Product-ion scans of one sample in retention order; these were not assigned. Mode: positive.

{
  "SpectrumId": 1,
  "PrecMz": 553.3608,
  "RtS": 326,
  "peak_list": [[357.1836, 1000], [407.2790, 981], [211.1306, 731], [169.0453, 212], [408.2783, 192], [409.2896, 157], [426.2022, 122], [237.1383, 115], [215.0257, 109], [270.1841, 106], [185.0978, 103], [164.1434, 93], [322.2982, 93], [366.2830, 93]]
}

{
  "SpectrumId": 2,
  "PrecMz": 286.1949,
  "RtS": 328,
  "peak_list": [[186.0583, 1000], [175.0662, 484], [188.0703, 214], [147.0689, 182], [174.0568, 164], [200.0705, 147], [176.0734, 146], [187.0574, 144], [202.0909, 124], [189.0781, 119], [172.0764, 74], [284.3360, 67], [201.0900, 61], [259.2133, 61]]
}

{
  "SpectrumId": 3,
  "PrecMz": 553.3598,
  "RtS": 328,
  "peak_list": [[407.2756, 1000], [211.1302, 763], [357.1917, 578], [408.2910, 258], [358.1853, 174], [383.2148, 148], [409.2937, 141], [169.0464, 122], [239.1647, 115], [395.2447, 109], [511.0990, 104], [282.2491, 96], [187.0535, 83], [135.1083, 81]]
}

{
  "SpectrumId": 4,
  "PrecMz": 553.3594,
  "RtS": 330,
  "peak_list": [[407.2799, 1000], [357.1892, 962], [211.1333, 814], [358.1920, 214], [212.1383, 208], [409.2923, 205], [408.2738, 179], [165.0185, 118], [93.0644, 116], [383.2060, 104], [448.2989, 98], [162.1327, 95], [169.0466, 87], [188.0668, 87]]
}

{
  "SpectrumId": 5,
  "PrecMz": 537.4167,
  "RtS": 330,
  "peak_list": [[369.2169, 1000], [497.2883, 852], [153.1327, 787], [155.1330, 606], [286.1822, 606], [186.1574, 574], [404.0240, 557], [341.2554, 524], [96.0954, 475], [171.1413, 475], [97.1039, 459], [199.1696, 459], [165.1741, 443], [209.1227, 443]]
}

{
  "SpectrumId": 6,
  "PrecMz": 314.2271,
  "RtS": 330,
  "peak_list": [[175.0628, 1000], [174.0583, 612], [186.0595, 549], [188.0747, 542], [159.0658, 197], [146.0567, 138], [216.1209, 135], [162.0597, 122], [268.2560, 118], [214.0880, 115], [230.1145, 115], [169.0880, 112], [187.0455, 112], [297.2202, 112]]
}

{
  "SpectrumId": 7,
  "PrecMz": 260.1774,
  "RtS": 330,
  "peak_list": [[175.0672, 1000], [188.0719, 408], [186.0588, 308], [158.0602, 183], [137.0828, 160], [187.0938, 148], [258.1474, 148], [93.0583, 142], [159.0714, 142], [147.0716, 124]]
}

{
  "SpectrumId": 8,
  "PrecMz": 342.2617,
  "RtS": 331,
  "peak_list": [[175.0667, 1000], [172.0777, 936], [188.0741, 774], [186.0503, 742], [340.2382, 710], [198.0826, 677], [184.0801, 484], [158.0602, 409], [159.0634, 398], [189.1022, 365], [102.0904, 344], [176.0672, 323], [228.1078, 323], [174.0707, 312]]
}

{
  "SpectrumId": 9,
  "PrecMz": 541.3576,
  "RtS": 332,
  "peak_list": [[395.2716, 1000], [357.1872, 579], [225.1503, 520], [497.2729, 272], [538.3981, 260], [211.1316, 252], [187.0540, 232], [358.1918, 161], [429.0493, 154], [537.4097, 154], [109.1106, 118], [397.8084, 118], [447.2599, 114], [205.0501, 106]]
}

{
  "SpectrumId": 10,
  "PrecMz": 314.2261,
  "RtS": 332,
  "peak_list": [[175.0635, 1000], [189.0787, 573], [146.0663, 513], [186.0546, 427], [188.0837, 368], [260.0452, 316], [199.0705, 308], [299.0799, 308], [159.0552, 282], [163.0591, 282], [172.0764, 265], [200.0656, 265], [312.2065, 265], [118.0687, 256]]
}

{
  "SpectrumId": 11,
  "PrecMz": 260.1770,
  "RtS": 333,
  "peak_list": [[175.0668, 1000], [188.0694, 310], [147.0715, 298], [186.0616, 275], [198.1004, 216], [158.0600, 175], [146.0620, 170], [162.0596, 164], [184.0760, 158], [159.0633, 152], [216.1113, 146], [219.1767, 140], [133.0605, 117], [172.0764, 117]]
}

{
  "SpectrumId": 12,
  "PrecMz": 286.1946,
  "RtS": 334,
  "peak_list": [[175.0654, 1000], [186.0570, 552], [188.0727, 299], [202.0870, 196], [146.0632, 163], [174.0553, 125], [147.0705, 90], [187.0597, 85], [219.1013, 78], [142.0750, 60], [171.0746, 55], [200.0729, 53], [93.0767, 51], [176.0741, 51]]
}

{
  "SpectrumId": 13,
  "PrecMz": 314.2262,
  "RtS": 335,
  "peak_list": [[175.0634, 1000], [188.0689, 718], [172.0764, 592], [186.0561, 563], [146.0607, 456], [147.0735, 427], [120.0508, 349], [226.1194, 340], [148.0316, 320], [219.0258, 320], [312.1964, 311], [142.0674, 301], [160.0375, 301], [200.0647, 272]]
}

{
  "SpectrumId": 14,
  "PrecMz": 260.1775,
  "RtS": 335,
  "peak_list": [[175.0629, 1000], [188.0782, 212], [176.0679, 168], [186.0584, 160], [118.0688, 112], [258.1575, 108], [147.0680, 104], [212.1475, 104], [187.0610, 92], [153.0678, 88], [159.0633, 88], [143.0796, 84], [162.0596, 80], [242.1905, 76]]
}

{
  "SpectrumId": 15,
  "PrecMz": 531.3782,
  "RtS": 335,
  "peak_list": [[153.1286, 1000], [161.1338, 557], [179.1446, 492], [135.1177, 449], [171.1397, 408], [137.1335, 329], [95.0854, 233], [197.1535, 167], [81.0702, 164], [180.1472, 144], [162.1386, 137], [181.1595, 137], [109.1002, 91], [136.1222, 89]]
}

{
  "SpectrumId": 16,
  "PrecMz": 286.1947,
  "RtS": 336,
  "peak_list": [[175.0653, 1000], [186.0559, 911], [188.0724, 459], [146.0627, 379], [147.0721, 323], [174.0549, 267], [176.0714, 246], [172.0745, 162], [159.0714, 129], [202.0891, 108], [198.0974, 105], [177.0703, 91], [187.0665, 84], [244.1287, 80]]
}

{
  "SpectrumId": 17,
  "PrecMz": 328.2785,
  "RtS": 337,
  "peak_list": [[326.2503, 1000], [172.0756, 672], [159.0682, 473], [185.0845, 332], [184.0774, 311], [173.0927, 178], [186.0965, 174], [200.0971, 149], [190.0343, 145], [257.1651, 145], [179.0259, 141], [213.0862, 141], [91.0586, 133], [202.0947, 133]]
}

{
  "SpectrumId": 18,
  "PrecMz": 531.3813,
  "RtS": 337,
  "peak_list": [[153.1290, 1000], [181.1613, 357], [199.1676, 303], [171.1387, 291], [163.1482, 260], [95.0872, 221], [137.1349, 208], [531.3851, 182], [135.1170, 172], [182.1630, 128], [179.1460, 106], [161.1375, 97], [172.1415, 87], [107.0901, 85]]
}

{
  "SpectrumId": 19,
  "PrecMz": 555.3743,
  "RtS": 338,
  "peak_list": [[409.2931, 1000], [553.3365, 620], [211.1314, 497], [357.1889, 494], [237.1422, 296], [385.2336, 232], [407.2667, 223], [408.2766, 195], [239.1607, 193], [410.2996, 181], [383.2028, 165], [386.2338, 131], [384.2157, 123], [215.2130, 106]]
}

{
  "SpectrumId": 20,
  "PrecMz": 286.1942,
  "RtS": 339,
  "peak_list": [[175.0629, 1000], [186.0562, 579], [188.0698, 251], [159.0715, 220], [187.0518, 152], [202.0857, 131], [189.0753, 125], [146.0639, 103], [147.0690, 92], [176.0719, 84], [133.0606, 76], [190.0826, 76], [149.0415, 64], [200.0784, 64]]
}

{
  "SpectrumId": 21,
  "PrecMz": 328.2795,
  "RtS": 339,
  "peak_list": [[326.2464, 1000], [184.0742, 582], [159.0679, 256], [172.0724, 210], [173.0815, 164], [186.0895, 116], [284.2984, 98], [185.0860, 96], [160.0757, 70], [209.0767, 70], [191.0153, 66], [300.1505, 66], [198.0917, 64], [251.0970, 52]]
}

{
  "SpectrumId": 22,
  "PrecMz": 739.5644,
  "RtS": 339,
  "peak_list": [[381.2643, 1000], [382.2697, 355], [383.2669, 126], [211.1226, 92], [439.2626, 87], [184.0762, 85], [590.2928, 80], [131.0099, 63], [381.1599, 58], [600.4640, 56], [737.5975, 56], [390.2934, 46], [737.4764, 46]]
}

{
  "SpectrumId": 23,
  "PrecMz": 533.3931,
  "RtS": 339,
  "peak_list": [[153.1308, 1000], [181.1602, 818], [199.1714, 671], [171.1395, 474], [163.1507, 405], [135.1169, 189], [200.1753, 120], [154.1367, 119], [107.0876, 93], [97.1003, 85], [121.1008, 74], [143.0187, 72], [109.1041, 69], [531.3892, 67]]
}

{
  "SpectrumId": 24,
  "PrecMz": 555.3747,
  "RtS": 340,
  "peak_list": [[409.2948, 1000], [357.1869, 493], [211.1328, 414], [385.2250, 175], [553.3391, 132], [358.1916, 82], [410.2921, 82], [212.1341, 78], [187.0543, 65], [170.0508, 64], [240.1714, 58], [437.2173, 53], [409.1592, 44], [185.0807, 43]]
}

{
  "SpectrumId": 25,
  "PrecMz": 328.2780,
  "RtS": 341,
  "peak_list": [[326.2513, 1000], [185.0829, 376], [172.0769, 365], [159.0657, 351], [184.0759, 332], [302.3630, 119], [186.0844, 108], [231.0632, 95], [153.1310, 92], [112.0463, 89], [245.0359, 84], [275.0359, 84], [173.0763, 78], [219.0544, 73]]
}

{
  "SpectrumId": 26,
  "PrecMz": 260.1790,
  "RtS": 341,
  "peak_list": [[175.0651, 1000], [146.0608, 317], [186.0531, 271], [258.1475, 243], [189.0776, 193], [147.0677, 151], [118.0620, 147], [176.0625, 147], [162.0598, 101]]
}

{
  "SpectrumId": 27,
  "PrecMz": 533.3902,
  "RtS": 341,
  "peak_list": [[181.1597, 1000], [163.1508, 751], [153.1281, 710], [199.1721, 576], [171.1400, 370], [135.1183, 361], [97.0668, 202], [154.1302, 179], [182.1669, 137], [164.1532, 117], [93.0706, 113], [121.1034, 98], [107.0870, 94], [143.0133, 77]]
}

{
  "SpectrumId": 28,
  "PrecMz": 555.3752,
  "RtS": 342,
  "peak_list": [[409.2940, 1000], [357.1893, 983], [211.1336, 429], [410.2990, 268], [385.2182, 257], [239.1610, 230], [358.1992, 99], [169.0531, 85], [187.0605, 78], [212.1413, 78], [286.1819, 67], [109.0107, 59], [411.1996, 57], [537.3358, 57]]
}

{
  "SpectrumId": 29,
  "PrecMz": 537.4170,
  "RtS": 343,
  "peak_list": [[153.1256, 1000], [154.1328, 465], [181.1611, 414], [172.1398, 384], [163.1484, 342], [182.1655, 327], [283.2673, 198], [340.3221, 195], [136.1189, 174], [200.1760, 171], [199.1818, 165], [171.1365, 162], [135.1196, 159], [164.1566, 147]]
}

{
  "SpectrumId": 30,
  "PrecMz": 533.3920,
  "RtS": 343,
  "peak_list": [[181.1593, 1000], [163.1489, 815], [153.1273, 808], [199.1697, 510], [171.1400, 448], [135.1166, 268], [154.1342, 219], [172.1432, 137], [97.1053, 135], [200.1729, 96], [93.0705, 67], [111.0897, 67], [531.3779, 64], [83.0782, 52]]
}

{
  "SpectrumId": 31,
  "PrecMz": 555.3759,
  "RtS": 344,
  "peak_list": [[409.2912, 1000], [211.1349, 550], [357.1918, 536], [239.1600, 212], [410.2956, 191], [385.2176, 177], [358.1951, 140], [187.0596, 75], [553.3273, 73], [313.1027, 70], [383.1932, 66], [111.0430, 65], [413.2211, 59], [212.1369, 57]]
}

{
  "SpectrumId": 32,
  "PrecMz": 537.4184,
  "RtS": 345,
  "peak_list": [[181.1609, 1000], [163.1480, 887], [153.1280, 769], [182.1638, 679], [172.1431, 489], [136.1226, 434], [171.1388, 389], [340.3040, 389], [154.1307, 362], [183.1689, 335], [135.1195, 285], [164.1530, 276], [497.2778, 276], [109.1038, 185]]
}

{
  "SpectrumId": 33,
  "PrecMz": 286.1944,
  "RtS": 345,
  "peak_list": [[175.0635, 1000], [186.0590, 917], [159.0711, 207], [187.0551, 172], [188.0717, 166], [146.0594, 154], [147.0688, 140], [176.0654, 113], [210.0728, 58], [185.0747, 56], [202.0762, 55], [117.0596, 53], [183.0740, 53], [198.1032, 49]]
}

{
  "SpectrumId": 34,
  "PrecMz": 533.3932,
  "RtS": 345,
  "peak_list": [[181.1582, 1000], [153.1279, 968], [163.1505, 706], [199.1698, 473], [171.1371, 437], [135.1172, 360], [154.1320, 190], [164.1500, 163], [200.1726, 140], [95.0868, 117], [182.1657, 108], [93.0709, 100], [111.0870, 97], [107.0872, 82]]
}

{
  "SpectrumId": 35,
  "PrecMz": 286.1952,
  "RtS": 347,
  "peak_list": [[186.0555, 1000], [175.0626, 725], [188.0725, 292], [198.0918, 223], [176.0731, 165], [147.0687, 145], [174.0599, 129], [201.0858, 114], [187.0590, 102], [146.0620, 96], [159.0712, 86], [202.0844, 78], [161.0468, 63], [200.0878, 61]]
}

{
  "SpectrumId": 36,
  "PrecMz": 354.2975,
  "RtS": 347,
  "peak_list": [[172.0777, 1000], [352.2632, 886], [173.0830, 456], [159.0628, 405], [186.0962, 304], [215.1191, 196], [232.1200, 171], [242.1506, 171], [174.1055, 158], [187.1237, 152], [238.0322, 146], [315.1293, 146], [160.0695, 139], [214.1200, 139]]
}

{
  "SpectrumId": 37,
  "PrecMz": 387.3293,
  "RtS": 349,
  "peak_list": [[163.1495, 1000], [153.1288, 802], [121.1067, 387], [135.1141, 242], [181.1652, 212], [97.1006, 187], [111.1131, 164], [125.0926, 161], [171.1413, 148], [324.3384, 117], [95.0893, 103], [109.1040, 103], [81.0702, 100], [133.1046, 95]]
}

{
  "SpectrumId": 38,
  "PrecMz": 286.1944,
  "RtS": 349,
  "peak_list": [[175.0638, 1000], [186.0549, 671], [188.0727, 273], [187.0583, 243], [146.0576, 159], [162.0515, 138], [172.0707, 138], [147.0694, 117], [202.0883, 110], [216.1021, 91], [204.0475, 89], [119.0752, 84], [201.0811, 84], [130.0632, 79]]
}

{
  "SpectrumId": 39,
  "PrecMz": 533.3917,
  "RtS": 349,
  "peak_list": [[181.1604, 1000], [153.1289, 985], [163.1501, 897], [171.1410, 528], [199.1708, 492], [135.1185, 334], [164.1526, 171], [83.0847, 107], [107.0845, 100], [111.0877, 100], [182.1615, 98], [136.1229, 87], [154.1320, 85], [200.1758, 78]]
}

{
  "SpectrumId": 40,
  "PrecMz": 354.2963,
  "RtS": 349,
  "peak_list": [[186.0947, 1000], [172.0866, 938], [173.0845, 938], [352.2641, 907], [212.1011, 625], [159.0759, 531], [198.0970, 516], [184.0743, 484], [195.1690, 469], [151.0871, 359], [352.0973, 234]]
}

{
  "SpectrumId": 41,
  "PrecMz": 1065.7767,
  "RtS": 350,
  "peak_list": [[199.1716, 1000], [171.1400, 948], [181.1608, 512], [217.1815, 479], [153.1283, 376], [387.3128, 317], [189.1497, 316], [369.2998, 269], [293.1230, 225], [163.1501, 199], [555.3539, 187], [200.1755, 133], [239.0914, 124], [182.1606, 88]]
}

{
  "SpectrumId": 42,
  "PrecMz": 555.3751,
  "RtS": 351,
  "peak_list": [[409.2909, 1000], [357.1922, 613], [211.1301, 366], [410.2968, 196], [385.2086, 193], [239.1647, 184], [386.2224, 116], [143.0948, 113], [382.6621, 87], [230.1503, 85], [137.1424, 83], [358.1994, 83], [212.1289, 78], [272.1996, 75]]
}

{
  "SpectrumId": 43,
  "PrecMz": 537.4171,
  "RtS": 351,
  "peak_list": [[154.1335, 1000], [153.1320, 974], [182.1630, 857], [181.1562, 818], [369.1969, 727], [497.2675, 598], [163.1499, 533], [201.1714, 467], [283.2674, 454], [352.1379, 403], [136.1217, 377], [199.1695, 338], [352.2934, 338], [363.1913, 338]]
}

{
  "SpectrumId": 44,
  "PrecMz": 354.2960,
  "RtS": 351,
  "peak_list": [[172.0788, 1000], [159.0673, 372], [160.0729, 199], [352.2707, 157], [324.2350, 153], [102.0903, 115], [143.0720, 115], [173.0896, 92], [284.2122, 84], [186.0922, 80], [242.1608, 80]]
}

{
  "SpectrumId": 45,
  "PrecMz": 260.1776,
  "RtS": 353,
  "peak_list": [[175.0652, 1000], [188.0665, 717], [147.0667, 481], [189.0818, 473], [186.0684, 267], [258.1469, 267], [146.0682, 259], [159.0712, 259], [162.0676, 252], [176.0622, 237], [245.1752, 168], [160.0776, 160], [134.0547, 153]]
}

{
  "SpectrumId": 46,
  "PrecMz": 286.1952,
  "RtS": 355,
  "peak_list": [[175.0633, 1000], [186.0558, 898], [188.0720, 280], [189.0808, 265], [146.0588, 209], [187.0553, 124], [176.0758, 100], [192.0735, 73], [202.0857, 65], [201.1080, 64], [246.1442, 60], [103.0520, 58], [177.0446, 58], [284.3342, 55]]
}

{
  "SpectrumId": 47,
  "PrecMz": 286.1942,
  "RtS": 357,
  "peak_list": [[175.0643, 1000], [186.0561, 832], [146.0648, 201], [188.0693, 120], [200.0667, 112], [176.0763, 100], [159.0663, 96], [189.0731, 89], [214.0827, 89], [147.0583, 87], [174.0580, 83], [187.0488, 68], [172.0711, 66], [116.0482, 64]]
}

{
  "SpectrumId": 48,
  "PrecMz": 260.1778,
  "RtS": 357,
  "peak_list": [[175.0648, 1000], [188.0666, 335], [147.0739, 193], [162.0595, 140], [133.0530, 101], [146.0651, 87], [186.0922, 84], [176.0622, 67], [199.1064, 64], [244.1783, 64], [187.0540, 53]]
}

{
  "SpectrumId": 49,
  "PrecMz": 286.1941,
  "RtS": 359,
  "peak_list": [[186.0559, 1000], [175.0639, 615], [188.0723, 498], [158.0600, 372], [159.0713, 229], [200.0699, 229], [187.0561, 205], [146.0642, 178], [148.0703, 143], [147.0687, 133], [174.0568, 130], [202.0910, 126], [198.0914, 120], [216.1113, 120]]
}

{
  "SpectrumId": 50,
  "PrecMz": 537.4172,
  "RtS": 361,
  "peak_list": [[340.3192, 1000], [259.1313, 571], [283.2460, 500], [301.1780, 500], [362.2687, 486], [363.2035, 429], [120.0439, 414], [314.2251, 414], [535.3286, 414], [254.0672, 400], [149.1348, 372], [369.2167, 372], [511.3441, 357]]
}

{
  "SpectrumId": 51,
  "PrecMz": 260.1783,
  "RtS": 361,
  "peak_list": [[175.0622, 1000], [176.0674, 877], [147.0696, 754], [189.0732, 616], [146.0607, 562], [187.0890, 452], [186.0598, 438], [148.0704, 425], [159.0742, 274], [190.0913, 260]]
}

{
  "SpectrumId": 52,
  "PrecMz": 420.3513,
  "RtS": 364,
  "peak_list": [[171.1389, 1000], [307.0205, 160], [289.0067, 125], [276.9437, 92], [172.1432, 82], [290.0117, 76], [101.0625, 73], [294.9715, 65], [297.2089, 62], [229.1003, 60], [157.0999, 57], [229.0038, 54], [242.9449, 54], [228.1558, 52]]
}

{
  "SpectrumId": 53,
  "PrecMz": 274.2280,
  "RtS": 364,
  "peak_list": [[258.1889, 1000], [259.1880, 232], [175.0620, 229], [244.1608, 225], [159.0674, 222], [272.2032, 195], [217.1526, 123], [245.1709, 109], [190.1351, 106], [243.1535, 96], [260.1950, 86], [249.1334, 83], [144.0494, 73], [255.1858, 70]]
}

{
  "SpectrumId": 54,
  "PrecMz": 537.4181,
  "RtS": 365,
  "peak_list": [[340.3181, 1000], [137.1124, 728], [283.2709, 659], [498.3543, 614], [304.1939, 545], [136.1141, 432], [369.2067, 318]]
}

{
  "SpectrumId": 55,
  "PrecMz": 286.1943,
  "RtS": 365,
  "peak_list": [[175.0650, 1000], [186.0564, 995], [188.0720, 358], [146.0605, 246], [147.0701, 219], [174.0541, 210], [200.0744, 147], [202.0944, 117], [130.0687, 107], [83.0446, 104], [282.1739, 104], [216.1018, 101], [160.0695, 96], [116.0482, 87]]
}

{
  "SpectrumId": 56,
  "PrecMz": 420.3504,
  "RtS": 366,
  "peak_list": [[171.1381, 1000], [289.0109, 285], [172.1407, 275], [299.9952, 87], [99.1176, 74], [307.0367, 70], [265.9679, 57], [151.0242, 55], [333.9937, 53], [259.1823, 49], [318.9653, 49], [259.9628, 44], [234.0370, 42], [332.9927, 42]]
}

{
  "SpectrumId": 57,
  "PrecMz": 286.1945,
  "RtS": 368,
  "peak_list": [[175.0646, 1000], [186.0558, 604], [188.0702, 224], [146.0618, 169], [147.0715, 133], [174.0553, 110], [187.0656, 110], [202.0893, 75], [158.0520, 69], [128.0502, 67], [159.0713, 67], [261.2389, 63], [176.0703, 57], [284.1799, 57]]
}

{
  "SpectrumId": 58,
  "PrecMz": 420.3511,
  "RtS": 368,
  "peak_list": [[171.1390, 1000], [307.0198, 126], [299.1902, 108], [289.0233, 102], [401.4143, 93], [172.1433, 86], [101.0561, 79], [216.1207, 79], [168.0948, 77], [191.9765, 74], [333.9904, 72], [336.0006, 72], [389.2737, 63], [247.0252, 59]]
}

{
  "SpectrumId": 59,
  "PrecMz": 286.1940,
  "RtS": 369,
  "peak_list": [[186.0556, 1000], [175.0647, 987], [200.0713, 511], [188.0696, 415], [174.0569, 314], [202.0874, 258], [146.0638, 192], [201.0835, 192], [176.0705, 170], [183.0654, 166], [93.0581, 157], [259.1617, 153], [189.0707, 135], [214.0873, 135]]
}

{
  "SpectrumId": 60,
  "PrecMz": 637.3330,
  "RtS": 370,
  "peak_list": [[581.2478, 1000], [525.1787, 388], [393.0860, 281], [337.0224, 241], [582.2410, 232], [147.1104, 218], [295.1070, 147], [239.0553, 108], [230.1141, 105], [338.0265, 96], [469.0966, 91], [426.2807, 82], [355.0378, 76], [83.0504, 71]]
}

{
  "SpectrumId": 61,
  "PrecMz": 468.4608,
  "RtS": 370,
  "peak_list": [[368.3519, 1000], [311.3002, 284], [312.3000, 148], [328.3173, 110], [369.3631, 90], [372.1490, 87], [329.3272, 84], [85.0663, 78], [432.3292, 78], [288.1907, 72], [465.4771, 72], [102.0966, 70], [262.1562, 70], [465.3534, 67]]
}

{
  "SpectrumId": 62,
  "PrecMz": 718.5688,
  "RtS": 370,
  "peak_list": [[577.5236, 1000], [578.5304, 422], [239.2328, 189], [137.1273, 149], [83.0852, 124], [112.1202, 120], [265.2557, 120], [579.5286, 113], [192.0027, 109], [314.2698, 95], [237.2264, 91], [244.1382, 91], [575.4910, 87], [376.3167, 80]]
}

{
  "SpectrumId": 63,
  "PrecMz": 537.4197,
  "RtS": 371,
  "peak_list": [[369.2109, 1000], [259.0896, 678], [284.2652, 644], [340.3282, 559], [316.1480, 390], [95.0856, 339], [244.0981, 339], [329.0956, 339], [283.2667, 322]]
}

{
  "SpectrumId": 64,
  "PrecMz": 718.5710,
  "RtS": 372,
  "peak_list": [[577.5222, 1000], [578.5265, 336], [265.2488, 182], [575.5181, 95], [308.2920, 90], [309.2950, 87], [312.2614, 82], [313.2647, 82], [228.1360, 75], [258.2592, 70], [311.3048, 70], [504.4479, 70], [196.0777, 67], [327.8827, 60]]
}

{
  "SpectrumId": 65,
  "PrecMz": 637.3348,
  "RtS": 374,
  "peak_list": [[581.2437, 1000], [337.0243, 585], [525.1809, 459], [582.2495, 372], [393.0884, 257], [147.1163, 199], [526.1812, 116], [239.0463, 92], [469.1187, 83], [338.0301, 75], [295.1032, 54], [148.1243, 51], [394.0832, 47], [583.2426, 46]]
}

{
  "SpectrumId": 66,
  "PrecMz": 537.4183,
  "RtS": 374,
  "peak_list": [[340.3170, 1000], [225.0467, 666], [268.1550, 562], [357.1785, 562], [333.1784, 542], [95.0919, 500], [369.2001, 500], [283.2688, 438], [534.8315, 333]]
}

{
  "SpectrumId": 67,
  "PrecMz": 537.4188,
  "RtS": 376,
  "peak_list": [[340.3248, 1000], [463.2650, 457], [535.2928, 429], [195.1149, 414], [136.1287, 386], [245.1547, 371], [283.2557, 371], [365.1606, 271]]
}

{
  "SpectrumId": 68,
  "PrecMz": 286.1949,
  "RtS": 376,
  "peak_list": [[186.0567, 1000], [188.0693, 849], [175.0618, 798], [187.0594, 323], [159.0708, 313], [146.0593, 288], [202.0809, 257], [199.1059, 232], [272.1992, 232], [176.0468, 217], [184.9672, 217], [147.0527, 172], [201.0774, 167], [172.0759, 162]]
}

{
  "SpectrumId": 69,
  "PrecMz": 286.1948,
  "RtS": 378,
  "peak_list": [[175.0653, 1000], [186.0549, 791], [188.0716, 389], [272.2019, 350], [146.0603, 311], [187.0641, 159], [147.0711, 154], [174.0548, 151], [159.0684, 149], [273.2112, 146], [284.2954, 117], [200.0694, 102], [183.0565, 97], [198.0958, 94]]
}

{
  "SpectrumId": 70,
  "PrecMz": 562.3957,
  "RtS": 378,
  "peak_list": [[181.1575, 1000], [199.1657, 437], [163.1478, 288], [258.1853, 164], [83.0843, 146], [164.1511, 133], [209.1957, 133], [559.4237, 133], [71.0857, 124], [81.0757, 108], [93.0703, 108], [324.2800, 105], [106.9705, 99], [417.2743, 96]]
}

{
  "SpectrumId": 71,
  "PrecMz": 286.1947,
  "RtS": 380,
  "peak_list": [[175.0643, 1000], [186.0581, 533], [188.0730, 376], [176.0620, 348], [272.2027, 315], [146.0604, 276], [159.0692, 240], [200.0671, 218], [187.0619, 207], [158.0645, 149], [151.0476, 133], [202.0816, 133], [273.2071, 124], [189.0761, 108]]
}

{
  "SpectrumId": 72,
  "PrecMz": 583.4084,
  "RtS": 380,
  "peak_list": [[437.3231, 1000], [385.2188, 957], [239.1605, 806], [286.1814, 355], [267.1926, 274], [186.0613, 177], [211.1363, 177], [241.1694, 177], [199.1241, 172], [287.1851, 156], [288.2013, 156], [129.0690, 150], [240.1739, 150], [326.0963, 145]]
}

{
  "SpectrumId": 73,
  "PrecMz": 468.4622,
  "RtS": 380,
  "peak_list": [[368.3493, 1000], [311.2932, 393], [369.3547, 382], [328.3215, 269], [102.0933, 156], [410.3637, 127], [370.3968, 101], [465.2981, 101], [84.0816, 95], [267.2790, 95], [313.2874, 95], [173.0641, 84], [226.2148, 84], [214.0824, 81]]
}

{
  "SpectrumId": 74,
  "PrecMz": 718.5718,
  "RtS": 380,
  "peak_list": [[577.5222, 1000], [578.5224, 406], [265.2478, 141], [163.1484, 128], [247.2452, 116], [249.2637, 81], [97.1037, 76], [333.9933, 71], [381.2661, 71], [308.2922, 68], [340.3014, 63], [195.1774, 60], [575.5182, 60], [151.1494, 58]]
}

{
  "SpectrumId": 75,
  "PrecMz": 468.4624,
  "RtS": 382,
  "peak_list": [[368.3499, 1000], [328.3185, 387], [311.2976, 304], [369.3553, 160], [304.1939, 80], [298.1764, 76], [102.0902, 69], [313.3088, 69], [391.2123, 64], [255.1144, 62], [370.3659, 62], [123.1219, 57], [175.0740, 57], [449.3243, 55]]
}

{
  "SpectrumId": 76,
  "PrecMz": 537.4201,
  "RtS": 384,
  "peak_list": [[247.2449, 1000], [496.2885, 733], [258.2489, 448], [513.1890, 405], [153.1226, 362], [240.2396, 345], [183.0478, 336], [369.1991, 319], [257.2358, 310], [239.2411, 285], [265.2619, 285], [161.0546, 276], [336.3268, 276], [534.7265, 259]]
}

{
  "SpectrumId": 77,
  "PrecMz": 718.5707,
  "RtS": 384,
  "peak_list": [[577.5111, 1000], [578.5200, 308], [308.2905, 148], [579.5204, 148], [239.2348, 138], [313.2758, 88], [339.2928, 64], [127.1427, 60], [283.2665, 54], [149.1344, 53], [135.1193, 51], [221.2191, 51], [177.1630, 48], [340.3011, 47]]
}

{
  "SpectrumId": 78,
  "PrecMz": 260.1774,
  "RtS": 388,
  "peak_list": [[175.0654, 1000], [147.0675, 593], [258.1533, 316], [188.0728, 277], [162.0596, 170], [203.1380, 170], [189.0733, 158], [133.0532, 141], [159.0714, 130], [201.1082, 124], [167.0882, 119], [177.0703, 113], [196.0783, 113], [146.0643, 96]]
}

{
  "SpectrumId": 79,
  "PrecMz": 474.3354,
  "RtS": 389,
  "peak_list": [[362.1886, 1000], [306.1342, 362], [250.0647, 324], [307.1362, 124], [147.1180, 111], [363.1976, 111], [464.3510, 111], [174.0301, 108], [364.1799, 98], [362.2930, 92], [472.3237, 89], [290.1855, 73], [227.1845, 70], [331.3435, 70]]
}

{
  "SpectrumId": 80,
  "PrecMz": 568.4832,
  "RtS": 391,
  "peak_list": [[368.3493, 1000], [369.3578, 389], [311.2905, 193], [123.1148, 174], [286.1879, 171], [328.3219, 111], [283.2564, 108], [394.3731, 108], [102.0967, 104], [351.1574, 98], [266.0718, 92], [288.2016, 92], [312.2930, 92], [270.1630, 85]]
}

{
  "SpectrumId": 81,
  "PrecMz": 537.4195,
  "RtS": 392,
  "peak_list": [[214.0917, 1000], [163.1402, 786], [145.0146, 762], [193.0727, 762], [196.0778, 762], [361.1890, 738], [276.1461, 690], [296.1325, 690], [311.2262, 667], [369.2159, 667], [527.7008, 667], [270.1941, 643], [377.2443, 643], [301.0557, 619]]
}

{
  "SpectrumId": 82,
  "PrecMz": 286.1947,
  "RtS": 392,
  "peak_list": [[175.0631, 1000], [186.0542, 654], [284.3008, 281], [188.0719, 267], [159.0643, 172], [147.0720, 146], [200.0696, 125], [189.0767, 97], [162.0511, 90], [201.0790, 90], [202.0941, 84], [184.0794, 79], [190.0820, 79], [176.0651, 77]]
}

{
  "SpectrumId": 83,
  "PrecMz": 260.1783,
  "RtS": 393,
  "peak_list": [[175.0635, 1000], [146.0593, 230], [188.0681, 206], [190.0872, 121], [187.0973, 115], [147.0712, 112], [186.0525, 88], [258.1403, 88], [176.0762, 86], [119.0679, 80], [95.0856, 62]]
}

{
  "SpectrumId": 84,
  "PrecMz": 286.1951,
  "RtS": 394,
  "peak_list": [[175.0668, 1000], [186.0574, 962], [188.0695, 448], [146.0605, 364], [174.0561, 320], [189.0816, 266], [187.0601, 260], [202.0977, 241], [284.3000, 204], [200.0793, 185], [129.0689, 163], [159.0740, 129], [227.1167, 103], [201.2252, 100]]
}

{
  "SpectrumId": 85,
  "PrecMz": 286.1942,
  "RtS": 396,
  "peak_list": [[186.0555, 1000], [175.0622, 825], [188.0700, 235], [146.0569, 115], [198.0911, 109], [147.0684, 92], [172.0761, 92], [174.0593, 83], [189.0780, 75], [203.0886, 75], [212.1044, 73], [284.3014, 70], [118.0616, 56], [284.1947, 56]]
}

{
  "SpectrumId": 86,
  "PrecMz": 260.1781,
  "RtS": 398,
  "peak_list": [[175.0630, 1000], [188.0714, 263], [172.0758, 259], [147.0692, 235], [176.0702, 193], [200.0693, 156], [159.0708, 152], [186.0674, 140], [190.0818, 140], [146.0525, 119], [130.0664, 115], [177.0875, 107], [258.1461, 86], [187.0796, 82]]
}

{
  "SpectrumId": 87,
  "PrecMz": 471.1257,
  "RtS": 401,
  "peak_list": [[172.1198, 1000], [368.3511, 802], [311.2994, 718], [369.3521, 669], [116.0538, 364], [328.3163, 229], [468.4415, 211], [208.0786, 155], [173.1188, 120], [469.4510, 107], [370.3419, 99], [395.3579, 97], [81.0700, 86], [412.4451, 86]]
}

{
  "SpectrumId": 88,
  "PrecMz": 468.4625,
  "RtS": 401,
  "peak_list": [[368.3551, 1000], [311.2994, 359], [328.3199, 216], [116.0549, 153], [172.1125, 130], [370.3557, 86], [369.3572, 73], [233.1502, 66], [299.1675, 66], [85.0663, 63], [123.1217, 61], [128.1437, 59], [209.1498, 53], [102.0965, 49]]
}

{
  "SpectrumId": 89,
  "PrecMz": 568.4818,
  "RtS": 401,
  "peak_list": [[368.3527, 1000], [311.2957, 375], [102.0944, 154], [123.1201, 149], [369.3516, 147], [300.1937, 109], [525.3409, 102], [526.3251, 97], [229.1577, 92], [286.1763, 88], [312.2967, 83], [565.3564, 83], [119.0888, 78], [202.1032, 78]]
}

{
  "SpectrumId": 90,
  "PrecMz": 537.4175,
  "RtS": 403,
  "peak_list": [[455.4526, 1000], [495.2519, 895], [270.1918, 815], [535.4288, 790], [260.1687, 737], [370.2195, 737], [340.3139, 711], [158.1242, 632], [282.2813, 632], [286.1767, 632], [168.1692, 605], [258.1575, 605], [488.3740, 579], [288.2560, 553]]
}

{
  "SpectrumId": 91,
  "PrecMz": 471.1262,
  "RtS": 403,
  "peak_list": [[172.1161, 1000], [368.3534, 842], [311.2948, 673], [468.4422, 425], [328.3256, 288], [369.3563, 288], [116.0557, 235], [370.3503, 181], [312.2946, 179], [469.4491, 158], [286.0385, 125], [118.0549, 65], [102.0940, 58], [247.2557, 58]]
}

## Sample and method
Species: Pseudomonas aeruginosa
Acquired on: microTOF LC
Study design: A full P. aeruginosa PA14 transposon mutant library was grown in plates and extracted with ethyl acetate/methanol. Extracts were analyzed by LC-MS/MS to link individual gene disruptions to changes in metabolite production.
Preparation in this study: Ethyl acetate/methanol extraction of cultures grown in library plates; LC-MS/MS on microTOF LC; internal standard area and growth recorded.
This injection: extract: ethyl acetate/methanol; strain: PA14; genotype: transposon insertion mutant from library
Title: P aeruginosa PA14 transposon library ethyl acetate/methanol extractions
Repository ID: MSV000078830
